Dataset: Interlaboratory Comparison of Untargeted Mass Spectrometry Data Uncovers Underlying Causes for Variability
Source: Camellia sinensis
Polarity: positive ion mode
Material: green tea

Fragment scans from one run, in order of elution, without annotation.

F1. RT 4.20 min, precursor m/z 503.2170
**high** 422.169 422.672
**mid** 85.027 127.034 263.060 272.064 399.166 399.670 423.170
**low** 97.030 210.136 333.055 422.133 485.174

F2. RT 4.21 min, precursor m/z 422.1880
**high** 191.034 261.027 263.062 272.061 318.140 341.142 363.062 408.174
**mid** 85.029 95.084 112.081 121.100 123.116 127.037 147.111 158.996 159.114 173.130 182.030 245.034 249.151 255.214 264.067 272.072 273.060 273.218 303.037 321.032 321.046 331.139 345.042 348.157 348.653 362.147 379.036 422.187

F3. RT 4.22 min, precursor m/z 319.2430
**high** 255.209 273.221 301.216
**mid** 109.102 119.085 121.101 133.106 139.112 145.101 165.125 191.142 256.205 274.216 274.231 283.205 302.220
**low** 95.087 123.116 125.095 139.120 147.117 149.134 165.136 177.129 215.176 227.186 245.146 259.207 275.230 284.207

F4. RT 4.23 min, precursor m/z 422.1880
**high** 257.141 261.027 301.061 318.142 341.142 379.045 408.177
**mid** 85.030 99.040 127.033 135.123 149.137 161.059 182.037 191.193 209.079 246.192 263.032 264.153 267.217 272.065 273.128 290.976 297.282 301.225 310.810 321.045 321.066 324.059 340.974 340.986 341.106 341.970 348.160 363.063 382.012

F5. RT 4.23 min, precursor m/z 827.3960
**high** 349.068 454.342
**mid** 439.362 613.648

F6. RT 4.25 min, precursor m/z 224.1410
**high** 93.070 121.065 165.056
**mid** 79.055 97.969 101.951 141.956 166.059
**low** 107.083 119.050 137.964 142.977 167.061 182.964

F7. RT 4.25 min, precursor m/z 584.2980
**high** 420.231 438.237
**mid** 147.042 275.171 420.215 421.227 439.240
**low** 204.104 275.187 440.237

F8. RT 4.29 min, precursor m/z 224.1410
**high** 93.071 121.065 165.056
**mid** 79.055 97.970 101.951 119.049 141.957 166.057
**low** 58.065 91.054 99.967 137.967 142.974

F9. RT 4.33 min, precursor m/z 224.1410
**high** 93.071 121.065 165.056
**mid** 58.065 79.055 97.971 101.951 119.048 166.059
**low** 77.039 94.072 122.069 138.970 141.936 141.959 142.978 182.963

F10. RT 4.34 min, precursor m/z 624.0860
**high** 316.011 454.041 455.044
**mid** 139.040 153.016 184.068 287.055 304.009 306.008 317.010 317.070 318.005 416.156 456.042 565.190
**low** 109.073 165.059 167.113 259.036 287.071 292.277 319.225 328.001 362.289 397.096 421.044 423.149 440.209 453.027 469.120 472.056 472.226 506.146 559.046 606.200

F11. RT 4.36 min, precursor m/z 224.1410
**high** 93.071 121.065 165.055
**mid** 79.054 97.969 101.950 166.060
**low** 60.080 91.055 94.073 119.049 137.965 138.970 141.958 182.962

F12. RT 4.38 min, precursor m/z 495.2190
**high** 414.172 414.673
**mid** 85.029 182.039 255.063 264.066 341.141 391.170 415.178 422.166
**low** 127.041 139.039 145.053 295.312 391.668 416.173 423.164

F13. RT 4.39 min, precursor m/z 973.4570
**high** 439.352 440.363 602.401

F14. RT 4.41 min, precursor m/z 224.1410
**high** 93.070 121.066 165.055
**mid** 79.054 97.969 101.949 119.049 141.958 166.057
**low** 60.081 94.075 137.964

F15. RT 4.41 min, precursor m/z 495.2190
**high** 105.068 129.051 133.104 139.039 145.057 147.120 151.039 153.023 163.039 175.115 191.071 225.071 235.973 241.079 255.213 263.066 303.054 321.050 331.087 331.150 337.107 339.109 341.162 344.121 348.086 370.876 391.157 391.677 392.162 393.151 414.171 435.335 445.726 479.203 489.084 495.219

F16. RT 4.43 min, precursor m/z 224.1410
**high** 93.070 121.065 165.055
**mid** 79.055 97.969 101.950 166.058
**low** 60.081 91.054 94.075 119.048 122.069 137.965 141.960

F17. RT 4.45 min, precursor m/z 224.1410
**high** 93.070 121.065 165.056
**mid** 79.054 97.967 101.951 141.959 166.058
**low** 58.065 91.054 137.965 142.982

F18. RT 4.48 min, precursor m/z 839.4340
**high** 469.331 470.336
**mid** 353.065 453.331 454.339 471.351 487.348 663.367
**low** 126.096 221.134 285.937 317.045 336.058 337.165 339.230 353.078 367.278 454.355 544.510 664.388 724.196 751.353

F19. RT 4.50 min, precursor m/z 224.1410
**high** 93.071 165.055
**mid** 79.054 97.969 101.951 119.049 121.066 166.060
**low** 91.055 94.074 137.966 141.961 142.978 182.967

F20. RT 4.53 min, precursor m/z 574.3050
**high** 261.028 321.050 362.098 483.104
**mid** 69.071 95.088 109.103 119.087 121.103 123.118 127.038 137.133 145.046 149.141 189.165 203.178 215.178 237.111 262.036 322.052 353.091 363.093 407.365 408.370 425.379 426.383 460.242 484.106 485.108 505.259 505.760 506.255
**low** 163.150 271.243 393.075 565.278

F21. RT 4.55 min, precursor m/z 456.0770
**high** 304.009 316.009
**mid** 123.045 139.040 271.061 305.013 306.006 317.012 318.009 438.050
**low** 163.039 165.053 272.030 292.012

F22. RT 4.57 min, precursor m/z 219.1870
**high** 203.143
**mid** 136.932 161.132 178.123 204.145
**low** 119.049

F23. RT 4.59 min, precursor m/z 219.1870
**high** 136.931 178.123 203.144
**mid** 118.922 119.050 135.045 142.070 161.136 163.041 163.076 175.148 204.147
**low** 92.051 119.084

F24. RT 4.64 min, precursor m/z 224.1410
**high** 93.071 121.066 165.055
**mid** 79.055 97.968 101.950 119.051 122.069 166.058
**low** 58.065 60.082 182.964

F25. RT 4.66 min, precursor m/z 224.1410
**high** 93.071 121.065 165.055
**mid** 79.054 97.970 101.951 163.148 166.060 180.175 208.172
**low** 58.065 95.085 97.100 100.112 119.051 137.966 141.960

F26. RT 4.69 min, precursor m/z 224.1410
**high** 93.070 121.066 165.055
**mid** 79.053 95.087 101.951 107.086 163.149 166.059 180.175 198.183 208.170
**low** 58.066 81.070 97.969 119.049 122.069 138.972 141.960 181.155

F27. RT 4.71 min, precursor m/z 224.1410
**high** 93.071 165.055
**mid** 79.054 97.970 101.951 119.049 121.064 166.060
**low** 58.065 122.069 141.960

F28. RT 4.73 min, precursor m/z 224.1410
**high** 93.070 165.055
**mid** 79.055 97.969 101.950 121.065 166.059
**low** 60.081 119.051 138.969 142.976 163.074

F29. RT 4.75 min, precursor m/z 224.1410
**high** 93.070 121.065 165.055
**mid** 79.055 97.969 101.949 166.058
**low** 91.058 119.049 138.974 182.962

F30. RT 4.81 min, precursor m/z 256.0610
**high** 194.010
**mid** 195.012 196.006
**low** 165.978

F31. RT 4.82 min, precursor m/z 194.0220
**high** 113.965 138.067
**mid** 72.937 110.071 115.964 135.046 136.022 139.068 165.978
**low** 71.952

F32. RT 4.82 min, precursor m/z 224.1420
**high** 93.070 121.064 165.055
**mid** 79.054 101.950 166.059
**low** 58.065 91.055 97.970 141.962 182.961

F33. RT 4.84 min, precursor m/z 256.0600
**high** 194.009
**mid** 136.931 195.011 196.007
**low** 165.979 177.957

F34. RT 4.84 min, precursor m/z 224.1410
**high** 93.071 121.065 165.055
**mid** 79.053 97.969 101.951 119.048 166.059
**low** 91.053 94.073 137.967

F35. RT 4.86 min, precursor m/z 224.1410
**high** 93.070 121.065 165.055
**mid** 79.054 97.969 101.950 166.057
**low** 91.057 119.050 122.067 142.974

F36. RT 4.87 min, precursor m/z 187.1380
**high** 88.021
**mid** 83.085 89.022 90.018 105.048 131.085
**low** 55.053 97.030 101.026 121.100 127.041 129.068 132.092 146.071 157.048 171.103

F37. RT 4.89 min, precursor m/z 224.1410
**high** 93.071 121.065 165.055
**mid** 79.055 97.968 101.949 166.060
**low** 138.974

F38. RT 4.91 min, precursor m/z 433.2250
**high** 155.071 173.082 217.107 389.181
**mid** 111.045 156.074 261.134 345.154 390.183
**low** 199.097 218.112

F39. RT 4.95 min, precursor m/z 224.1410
**high** 93.071 121.066 165.056
**mid** 79.055 101.951 166.060
**low** 91.056 97.968 138.973 141.958 142.978

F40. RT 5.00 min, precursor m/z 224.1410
**high** 93.070 121.066 165.055
**mid** 79.054 101.951 119.050 138.972 166.059
**low** 58.067 97.969 137.966 142.976
